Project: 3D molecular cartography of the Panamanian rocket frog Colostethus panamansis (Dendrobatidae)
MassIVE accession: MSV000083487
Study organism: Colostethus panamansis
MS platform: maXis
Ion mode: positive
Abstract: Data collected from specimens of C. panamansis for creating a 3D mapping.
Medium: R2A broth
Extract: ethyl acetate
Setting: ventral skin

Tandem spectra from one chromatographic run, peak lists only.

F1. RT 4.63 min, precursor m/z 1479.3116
98.994,88;
196.979,1000;
214.009,72;
294.966,753;
311.978,54;
392.953,390;
394.954,49;
436.172,51;
490.951,191;
498.922,52;
507.962,98;
588.926,270;
596.909,84;
605.952,134;
686.917,104;
694.756,51;
703.962,92;
708.897,70;
784.877,116;
789.030,73;
792.737,73;
801.943,76;
806.891,76;
882.891,194;
899.932,71;
906.825,81;
908.991,64;
980.868,51

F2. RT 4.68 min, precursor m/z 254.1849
98.093,37;
122.109,32;
123.119,40;
125.083,88;
133.115,40;
135.104,38;
150.120,30;
153.076,42;
163.112,38;
166.140,40;
167.132,522;
168.126,38;
168.147,47;
169.136,28;
175.045,33;
176.976,45;
177.119,64;
180.145,39;
182.144,42;
194.144,244;
195.133,1000;
196.136,122;
197.172,34;
220.119,40;
221.127,35;
228.162,35;
237.159,37;
254.189,211

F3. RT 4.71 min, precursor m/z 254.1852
97.085,28;
98.067,79;
113.083,24;
116.083,44;
122.111,40;
123.129,23;
125.083,243;
125.966,24;
126.085,25;
130.096,24;
147.129,26;
155.101,24;
158.090,36;
166.152,84;
167.133,463;
168.146,40;
176.977,23;
194.149,399;
195.131,1000;
196.132,193;
197.083,24;
197.137,35;
212.152,28;
213.169,26;
220.130,50;
235.113,25;
238.945,31;
254.189,157

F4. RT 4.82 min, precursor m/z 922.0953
163.072,48;
196.982,53;
234.930,35;
240.941,32;
252.948,37;
325.146,57;
326.142,81;
332.914,119;
347.879,30;
348.904,39;
350.922,177;
361.910,44;
416.906,59;
418.906,35;
430.897,168;
436.875,29;
445.854,78;
487.199,34;
532.858,29;
658.031,37;
791.050,35;
922.096,1000

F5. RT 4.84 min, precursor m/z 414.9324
120.945,22;
120.977,1000;
127.099,34;
138.988,74;
141.114,37;
149.076,58;
155.098,32;
158.105,37;
171.092,82;
187.085,24;
198.109,37;
198.139,40;
209.114,24;
218.963,182;
234.104,27;
236.960,31;
238.953,23;
244.151,174;
245.158,51;
249.919,23;
254.978,41;
256.962,44;
265.064,23;
301.170,37;
318.920,46;
336.932,56;
339.199,102;
340.203,39

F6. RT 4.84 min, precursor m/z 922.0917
225.041,27;
229.036,26;
241.078,35;
332.917,48;
350.293,33;
350.924,125;
365.889,28;
368.961,27;
430.899,359;
431.145,31;
432.950,34;
445.862,35;
446.862,26;
448.922,24;
454.922,25;
487.199,24;
528.887,29;
534.213,25;
595.804,24;
596.215,26;
632.839,27;
678.280,33;
922.101,1000

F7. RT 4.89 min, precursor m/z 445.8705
110.079,116;
127.051,53;
137.038,63;
152.067,154;
183.053,120;
189.106,56;
202.107,57;
205.957,67;
229.043,63;
229.120,59;
232.891,52;
234.928,68;
249.894,491;
249.963,60;
250.906,55;
251.131,75;
251.900,69;
252.908,61;
267.909,487;
268.918,146;
270.917,71;
270.954,280;
272.195,61;
276.928,57;
281.925,51;
285.920,1000;
288.967,54;
347.884,88

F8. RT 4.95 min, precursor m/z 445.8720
99.003,67;
127.053,51;
130.062,49;
142.059,46;
154.101,82;
165.178,53;
168.072,48;
172.963,49;
173.115,49;
190.976,49;
196.974,61;
241.031,51;
246.145,49;
248.173,73;
249.075,84;
249.896,478;
250.905,128;
267.909,454;
268.919,196;
270.947,130;
283.045,47;
285.922,1000;
286.931,112;
301.206,51;
347.886,80;
350.926,55;
365.891,157;
443.154,48

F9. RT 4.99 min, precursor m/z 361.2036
98.969,65;
98.991,1000;
109.040,316;
117.002,147;
124.052,96;
127.051,594;
130.064,161;
135.091,74;
141.006,61;
159.019,124;
171.027,74;
182.112,80;
189.066,143;
200.936,67;
207.022,304;
225.038,358;
226.048,75;
231.177,88;
243.045,132;
244.059,76;
247.179,63;
247.910,95;
249.095,65;
250.170,90;
261.064,105;
261.963,70;
308.888,66;
313.920,57

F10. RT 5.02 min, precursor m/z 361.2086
98.951,58;
98.993,1000;
99.069,43;
102.065,49;
109.038,468;
125.056,45;
127.051,557;
127.096,44;
129.053,45;
129.073,55;
139.100,57;
145.070,65;
150.075,54;
153.053,57;
164.087,51;
170.094,44;
173.147,42;
207.024,234;
211.942,43;
214.942,40;
225.040,237;
228.157,67;
240.012,53;
244.144,45;
250.962,46;
272.972,43;
283.934,51;
326.898,44

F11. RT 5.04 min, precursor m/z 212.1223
109.055,55;
125.083,1000;
126.081,60;
136.943,51;
149.085,57;
153.081,355;
166.098,63;
170.072,60;
172.928,90;
183.172,60;
190.985,51;
193.105,56;
195.021,77;
195.094,322;
196.094,111;
206.958,52;
212.126,59

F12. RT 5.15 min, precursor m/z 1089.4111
127.053,83;
145.062,228;
163.074,416;
212.087,63;
243.125,63;
283.044,130;
289.117,61;
307.130,94;
308.152,57;
325.145,1000;
326.146,425;
327.132,57;
336.184,81;
403.014,73;
487.208,163;
505.136,80;
594.950,51;
605.059,54;
650.271,91;
677.261,61;
699.647,70;
700.998,66;
766.133,66

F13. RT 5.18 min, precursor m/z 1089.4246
127.046,132;
144.917,70;
145.061,241;
163.077,190;
181.082,56;
185.106,56;
226.136,74;
237.004,58;
243.048,118;
247.110,85;
252.063,56;
253.091,61;
283.044,65;
289.127,82;
325.142,1000;
326.143,201;
387.904,58;
395.255,65;
487.210,109;
601.121,59;
609.073,62;
630.348,70;
631.216,62;
650.285,79;
685.204,64;
695.020,103;
744.051,59;
792.930,203

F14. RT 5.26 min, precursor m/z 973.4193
97.032,41;
127.051,85;
145.063,430;
163.075,593;
164.078,178;
181.084,58;
196.976,42;
205.082,41;
225.045,41;
261.065,57;
262.077,42;
273.067,47;
282.786,47;
289.130,51;
325.145,1000;
326.144,109;
342.140,42;
418.985,58;
487.219,62;
520.265,42;
525.022,43;
529.074,47;
552.952,45;
566.693,49;
581.039,62;
629.201,53;
791.308,49;
880.263,46

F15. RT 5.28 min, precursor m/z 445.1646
109.036,453;
110.030,62;
110.046,86;
129.111,61;
136.032,71;
139.093,131;
143.090,62;
152.070,67;
157.112,145;
167.105,77;
172.950,63;
178.951,79;
185.109,1000;
186.110,212;
190.982,66;
198.082,61;
208.992,68;
223.034,79;
225.101,71;
230.095,64;
238.999,127;
243.044,70;
244.992,77;
267.913,87;
299.983,66;
340.996,62;
350.705,66;
383.281,65

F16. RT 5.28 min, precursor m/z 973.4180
127.053,107;
145.063,721;
146.068,61;
163.075,646;
164.040,42;
164.082,74;
195.017,47;
196.975,41;
204.108,40;
207.021,44;
243.048,93;
283.047,99;
288.026,59;
289.118,218;
306.043,45;
307.141,67;
325.143,1000;
326.151,78;
439.246,44;
484.193,44;
492.002,42;
494.953,45;
573.292,51;
581.067,73;
593.231,44;
597.111,52;
597.292,56;
631.908,41

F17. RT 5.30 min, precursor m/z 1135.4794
98.997,42;
124.024,40;
145.062,284;
163.076,490;
261.059,167;
262.068,36;
273.060,42;
289.125,124;
290.113,36;
299.026,37;
325.142,1000;
326.143,126;
327.153,92;
438.085,46;
450.297,42;
451.178,44;
466.972,36;
487.209,188;
503.100,52;
507.779,46;
531.329,36;
582.074,63;
603.957,54;
645.636,37;
647.222,37;
647.920,36;
841.098,57;
843.260,38

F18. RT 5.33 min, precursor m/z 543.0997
97.041,61;
110.036,57;
120.979,63;
185.071,51;
185.111,119;
193.005,51;
203.076,48;
213.025,47;
217.121,47;
220.931,42;
227.088,44;
229.006,57;
240.911,47;
247.017,63;
265.031,369;
268.010,51;
269.151,55;
282.988,47;
283.043,1000;
294.956,77;
299.004,60;
327.159,64;
354.927,49;
379.920,68;
387.042,44;
397.022,44;
459.196,45;
501.271,54

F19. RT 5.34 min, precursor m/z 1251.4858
114.875,52;
145.076,42;
163.074,311;
164.087,45;
261.064,45;
283.046,93;
289.125,45;
299.023,38;
313.067,58;
325.141,1000;
326.146,159;
328.144,87;
487.217,237;
488.362,54;
501.108,44;
524.242,42;
529.099,39;
559.085,67;
614.244,53;
649.284,164;
701.381,39;
811.358,67;
956.748,40;
971.445,44;
1055.070,41

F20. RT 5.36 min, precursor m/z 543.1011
120.976,53;
135.079,54;
160.068,57;
185.056,105;
185.104,76;
193.001,54;
203.070,75;
229.002,49;
247.020,97;
248.019,41;
251.181,93;
254.970,44;
256.128,50;
261.143,48;
265.033,192;
280.981,44;
283.045,1000;
284.041,60;
285.048,72;
310.948,40;
360.102,52;
361.019,48;
370.169,44;
377.206,42;
379.063,43;
400.864,47;
436.098,43;
524.242,39

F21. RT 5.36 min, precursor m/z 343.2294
105.044,85;
130.059,86;
135.039,84;
146.036,91;
147.089,269;
152.054,67;
152.069,110;
153.055,154;
158.106,82;
160.984,71;
169.145,78;
172.979,74;
175.147,83;
177.124,79;
190.941,56;
216.938,62;
227.086,65;
227.124,96;
229.136,61;
229.942,69;
231.115,78;
232.151,70;
235.141,57;
244.153,1000;
244.996,65;
245.154,162;
248.950,92;
299.904,71

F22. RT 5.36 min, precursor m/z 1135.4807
127.050,45;
127.075,42;
145.063,218;
163.077,494;
243.057,72;
253.103,42;
253.148,48;
283.048,48;
289.124,107;
290.161,45;
307.132,55;
325.061,39;
325.144,1000;
326.148,246;
327.148,56;
347.059,40;
356.184,43;
423.133,35;
423.158,40;
487.208,241;
559.061,40;
584.985,37;
707.547,40;
711.182,38;
733.156,37;
775.241,49;
811.312,40;
823.093,34

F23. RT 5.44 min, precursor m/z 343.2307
96.015,104;
98.992,369;
100.083,80;
109.040,159;
117.002,65;
130.062,115;
147.093,468;
152.070,142;
153.051,63;
155.099,78;
158.064,87;
166.104,65;
169.144,90;
173.041,84;
194.049,78;
197.115,61;
197.148,83;
211.114,78;
226.173,63;
227.127,73;
228.987,82;
243.170,62;
244.151,1000;
245.157,124;
247.147,67;
266.220,83;
283.107,65;
305.125,65

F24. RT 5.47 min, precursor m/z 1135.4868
127.049,99;
145.065,118;
146.066,49;
163.076,346;
163.108,51;
181.086,27;
225.028,38;
243.048,102;
261.065,27;
271.028,53;
283.045,63;
289.118,100;
304.169,32;
325.141,1000;
326.146,179;
327.138,46;
341.032,27;
346.094,42;
375.683,31;
423.128,27;
433.181,28;
487.215,168;
488.201,33;
488.251,28;
589.086,30;
799.303,33;
811.344,29;
1013.384,29

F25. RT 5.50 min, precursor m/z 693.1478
109.039,904;
117.008,60;
125.168,64;
127.053,151;
129.112,79;
163.079,57;
171.848,54;
173.037,309;
207.025,154;
209.037,68;
225.033,130;
226.009,59;
226.040,73;
243.048,730;
261.061,134;
262.069,68;
378.069,61;
397.932,59;
397.980,102;
415.957,85;
434.259,74;
478.225,55;
559.061,79;
595.798,55;
615.352,70;
622.091,1000;
623.093,126;
676.426,61

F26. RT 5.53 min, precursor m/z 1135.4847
98.991,40;
109.043,26;
127.047,36;
145.059,156;
146.069,59;
163.076,305;
164.081,34;
181.090,24;
225.032,24;
243.051,31;
273.059,25;
283.047,72;
289.117,185;
290.115,24;
325.143,1000;
326.148,161;
327.144,37;
335.124,34;
423.121,30;
433.101,26;
487.205,67;
539.993,27;
541.086,24;
587.091,31;
649.270,36;
695.508,27;
704.154,26;
817.145,30

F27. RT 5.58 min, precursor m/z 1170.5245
97.039,42;
145.064,85;
163.077,230;
225.048,41;
243.053,44;
248.043,50;
281.065,45;
283.042,57;
289.131,123;
320.995,42;
325.141,1000;
326.146,78;
329.126,42;
342.157,49;
485.093,43;
487.213,204;
489.098,43;
521.108,43;
559.070,75;
565.097,112;
574.293,70;
575.232,41;
649.276,74;
676.370,50;
812.339,44;
857.074,43;
863.209,44;
973.401,47

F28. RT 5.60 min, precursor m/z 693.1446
98.992,112;
109.039,240;
152.070,63;
155.025,59;
160.081,60;
173.038,588;
207.025,194;
208.029,46;
225.039,180;
243.049,488;
256.118,49;
261.059,48;
263.061,48;
281.077,46;
315.966,52;
326.206,51;
335.948,47;
338.931,65;
434.670,58;
469.055,52;
515.193,48;
540.057,49;
558.074,65;
583.029,47;
621.698,48;
622.092,1000;
623.070,75;
624.116,52

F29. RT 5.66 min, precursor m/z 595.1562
98.992,286;
101.080,47;
110.076,47;
114.983,68;
124.027,66;
145.065,130;
152.076,42;
164.082,41;
173.036,1000;
213.029,47;
242.071,74;
261.061,52;
263.082,146;
272.087,128;
283.055,65;
300.927,52;
307.067,44;
307.126,46;
336.101,56;
359.194,50;
374.996,55;
375.945,68;
380.146,50;
381.115,60;
384.293,42;
402.229,41;
515.194,48;
570.083,46

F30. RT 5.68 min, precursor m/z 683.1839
98.992,190;
102.878,58;
109.038,1000;
110.043,74;
115.048,47;
127.047,97;
145.063,154;
163.077,119;
173.051,54;
196.974,38;
207.023,341;
208.028,40;
225.034,224;
226.045,47;
237.204,42;
241.101,51;
243.053,654;
259.039,36;
261.061,536;
262.063,40;
266.196,40;
469.079,36;
507.210,43;
509.204,128;
512.221,42;
596.229,72;
622.084,334;
633.030,38

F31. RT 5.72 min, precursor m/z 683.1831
97.040,39;
98.994,235;
109.039,1000;
110.041,66;
117.007,40;
127.049,258;
145.063,186;
163.074,128;
187.073,36;
195.029,32;
207.025,316;
208.025,49;
223.028,48;
225.037,320;
227.044,31;
240.866,29;
241.033,98;
241.102,58;
243.049,627;
244.054,94;
252.177,32;
259.116,62;
260.166,31;
261.061,460;
461.087,44;
513.289,32;
622.091,127;
670.897,33

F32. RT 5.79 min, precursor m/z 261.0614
98.992,1000;
109.037,137;
110.043,122;
118.073,66;
119.026,75;
127.051,205;
128.014,54;
132.078,73;
133.074,58;
135.082,54;
136.940,106;
139.001,79;
139.056,55;
140.087,63;
158.067,76;
159.083,59;
161.091,76;
170.926,73;
180.955,58;
190.974,92;
195.096,123;
195.134,122;
198.097,63;
214.121,61;
219.044,58;
223.097,57;
240.995,65;
246.938,76

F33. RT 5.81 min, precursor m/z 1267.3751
98.994,23;
145.062,88;
163.075,125;
225.038,29;
261.061,566;
262.063,44;
289.120,41;
325.143,1000;
326.146,119;
327.152,35;
423.129,658;
424.132,96;
425.133,24;
451.180,24;
487.211,348;
488.215,81;
489.215,31;
521.115,91;
585.202,69;
586.210,21;
649.279,182;
650.285,59;
747.265,234;
748.267,63;
811.352,28;
845.248,78;
846.246,25

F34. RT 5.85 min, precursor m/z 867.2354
145.063,43;
261.060,74;
325.146,51;
344.117,74;
347.127,1000;
348.132,112;
349.130,22;
445.117,194;
446.122,36;
461.081,33;
506.184,33;
506.690,21;
559.065,29;
785.215,35

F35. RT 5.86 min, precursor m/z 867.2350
145.062,27;
163.074,64;
261.061,65;
325.142,39;
344.121,39;
347.127,1000;
348.133,119;
349.135,41;
445.113,178;
446.120,31;
461.085,44;
506.683,32;
507.193,23;
559.073,27;
785.224,43

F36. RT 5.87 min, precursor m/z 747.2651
98.992,219;
145.064,149;
146.062,70;
163.072,80;
165.015,67;
180.062,62;
213.035,342;
214.987,52;
225.040,103;
227.086,1000;
228.088,124;
261.056,49;
305.126,44;
309.983,48;
325.075,74;
325.156,71;
326.076,85;
327.084,48;
327.145,76;
347.122,58;
424.119,47;
429.256,45;
476.068,69;
550.075,44;
646.282,47;
663.588,51;
664.098,45;
703.200,63

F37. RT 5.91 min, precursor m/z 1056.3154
145.062,73;
163.075,129;
225.039,48;
261.062,738;
262.065,59;
263.065,23;
279.074,40;
289.120,36;
325.143,1000;
326.147,119;
327.148,35;
387.105,47;
423.128,682;
424.133,121;
425.129,21;
487.211,268;
488.213,73;
521.117,105;
585.198,74;
649.278,190;
650.287,52;
651.292,24;
747.271,194;
748.267,58;
749.270,22;
845.255,141;
846.272,35

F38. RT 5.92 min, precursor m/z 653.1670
98.994,77;
99.052,46;
127.048,64;
145.064,313;
163.074,138;
195.027,48;
213.035,111;
216.109,46;
225.041,91;
261.064,141;
262.072,44;
263.083,64;
344.122,827;
345.112,110;
347.131,215;
425.652,83;
461.082,1000;
462.081,105;
463.087,51;
479.097,95;
506.182,150;
506.698,71;
541.054,49;
559.068,199;
560.055,53;
561.073,54;
622.099,66;
623.149,98

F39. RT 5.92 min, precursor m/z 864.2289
98.994,57;
127.050,47;
145.064,69;
163.074,218;
225.037,101;
261.062,539;
262.070,41;
325.141,388;
326.148,36;
344.118,88;
347.129,1000;
348.130,151;
423.126,123;
424.136,58;
425.145,31;
445.114,529;
446.129,44;
461.081,65;
487.215,78;
506.187,190;
506.683,62;
521.119,43;
555.189,48;
559.064,42;
649.272,41;
769.241,58;
785.218,156;
786.228,33

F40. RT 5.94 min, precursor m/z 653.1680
98.994,134;
115.050,38;
127.049,81;
145.061,223;
163.075,135;
261.059,161;
263.089,100;
299.013,39;
325.136,70;
344.122,870;
345.122,89;
347.127,128;
348.132,45;
401.055,57;
425.158,82;
443.061,47;
461.080,1000;
462.083,196;
465.073,54;
479.093,137;
503.105,39;
506.178,92;
506.199,112;
506.693,103;
541.064,45;
559.064,247;
560.081,41;
623.143,83

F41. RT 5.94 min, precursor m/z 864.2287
98.992,57;
145.063,82;
163.073,104;
225.037,90;
261.061,404;
262.063,48;
325.142,387;
326.148,53;
344.118,97;
345.114,30;
347.127,1000;
348.131,81;
423.128,220;
425.162,32;
445.117,554;
446.115,46;
461.080,38;
479.083,22;
487.209,47;
506.185,195;
506.685,79;
555.181,33;
559.069,63;
649.266,29;
747.263,24;
769.239,38;
785.209,123;
786.214,39

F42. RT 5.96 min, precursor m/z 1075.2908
145.064,119;
163.076,203;
261.061,941;
262.060,164;
325.142,908;
326.142,120;
423.128,1000;
424.134,152;
445.119,394;
487.209,294;
488.219,200;
506.191,298;
506.696,127;
507.198,126;
555.182,210;
649.275,164;
668.246,127;
717.247,214;
717.741,172;
747.265,300;
766.240,162;
785.237,260;
786.221,125;
815.245,120;
845.261,173;
867.223,256;
883.194,581;
884.220,164

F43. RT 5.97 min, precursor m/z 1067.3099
145.062,102;
163.076,259;
225.040,75;
261.061,1000;
262.066,61;
289.118,58;
325.143,971;
326.150,216;
347.127,307;
416.909,57;
423.130,938;
424.125,120;
445.114,607;
446.118,102;
487.211,408;
488.218,161;
521.113,186;
585.198,119;
649.280,210;
650.282,69;
747.266,412;
748.267,154;
769.248,131;
811.332,51;
845.248,249;
846.247,57;
867.239,347;
868.239,122

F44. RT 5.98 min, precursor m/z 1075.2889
98.995,115;
145.062,202;
163.075,279;
261.063,1000;
325.143,770;
423.131,450;
445.114,335;
461.084,154;
487.215,178;
506.183,332;
506.691,119;
521.122,143;
555.183,227;
555.685,129;
649.291,108;
668.249,179;
669.251,120;
717.244,184;
717.763,109;
747.270,211;
748.267,113;
767.259,96;
785.208,262;
815.240,119;
845.258,119;
867.233,199;
883.199,675;
884.215,237

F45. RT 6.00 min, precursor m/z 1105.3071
225.034,49;
261.061,609;
262.078,83;
289.122,73;
290.128,44;
325.144,1000;
326.149,87;
327.151,72;
347.134,53;
423.129,909;
424.134,132;
487.216,397;
488.203,68;
521.116,354;
522.117,87;
585.203,189;
649.285,304;
649.350,47;
650.279,118;
651.298,51;
747.262,520;
748.276,119;
793.210,47;
793.696,46;
845.253,337;
846.254,78;
1071.420,46;
1072.420,52

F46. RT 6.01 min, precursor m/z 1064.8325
127.052,39;
145.061,89;
163.072,67;
225.034,45;
261.062,776;
262.062,98;
279.074,51;
289.122,83;
325.143,1000;
326.151,88;
347.128,208;
423.130,830;
424.135,83;
445.112,353;
446.116,80;
487.212,316;
488.214,73;
521.115,109;
585.202,93;
649.277,264;
650.288,81;
747.267,232;
748.268,105;
749.282,45;
769.254,134;
845.243,156;
867.241,316;
868.239,70

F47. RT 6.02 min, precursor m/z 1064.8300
145.063,139;
163.073,131;
225.033,57;
261.061,843;
263.067,47;
279.071,38;
289.118,38;
325.144,951;
326.146,204;
347.129,305;
416.912,57;
423.129,1000;
424.131,98;
445.113,489;
446.119,101;
487.208,284;
488.216,78;
521.116,154;
585.195,117;
649.282,281;
650.286,69;
747.268,366;
748.265,134;
769.252,95;
845.249,198;
846.254,75;
867.241,207;
868.239,71

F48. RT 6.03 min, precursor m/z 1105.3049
145.064,173;
163.076,74;
164.077,35;
225.037,48;
261.062,739;
279.077,47;
289.120,61;
325.144,740;
326.151,106;
387.110,45;
423.127,1000;
424.137,180;
425.161,47;
426.147,35;
487.215,486;
488.215,102;
521.121,220;
585.188,164;
649.282,194;
650.293,61;
747.264,516;
748.278,101;
749.296,37;
811.355,46;
845.239,183;
846.261,83;
847.253,38;
1071.368,38

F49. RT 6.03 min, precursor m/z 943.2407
99.003,52;
127.051,86;
145.059,92;
163.077,200;
164.115,36;
181.082,77;
225.037,298;
231.148,38;
244.101,39;
261.061,1000;
314.145,40;
325.103,85;
325.144,782;
326.153,85;
327.144,36;
342.978,37;
347.132,84;
423.135,261;
425.130,40;
447.127,41;
465.263,39;
469.190,37;
476.195,40;
486.757,34;
487.215,99;
563.791,43;
599.285,39;
867.206,40

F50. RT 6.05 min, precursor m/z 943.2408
98.992,60;
127.049,68;
145.061,223;
146.067,68;
163.074,374;
207.022,42;
225.037,219;
261.062,1000;
262.072,103;
263.064,45;
271.020,36;
279.068,36;
289.122,55;
325.145,486;
326.165,42;
327.146,36;
331.978,38;
347.125,131;
401.020,34;
423.129,263;
433.225,40;
445.070,48;
487.201,81;
489.218,38;
517.786,47;
575.335,40;
611.204,38;
702.187,38

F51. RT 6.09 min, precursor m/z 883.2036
145.059,120;
232.995,55;
253.107,57;
261.071,74;
275.012,64;
335.032,97;
347.128,273;
363.102,298;
365.086,69;
378.053,170;
414.087,85;
443.064,106;
461.078,1000;
462.089,294;
476.038,113;
477.035,95;
479.095,391;
481.257,62;
502.292,57;
559.069,354;
560.065,94;
574.689,61;
575.034,76;
699.078,64;
785.217,221;
786.206,152;
786.268,60;
883.192,79
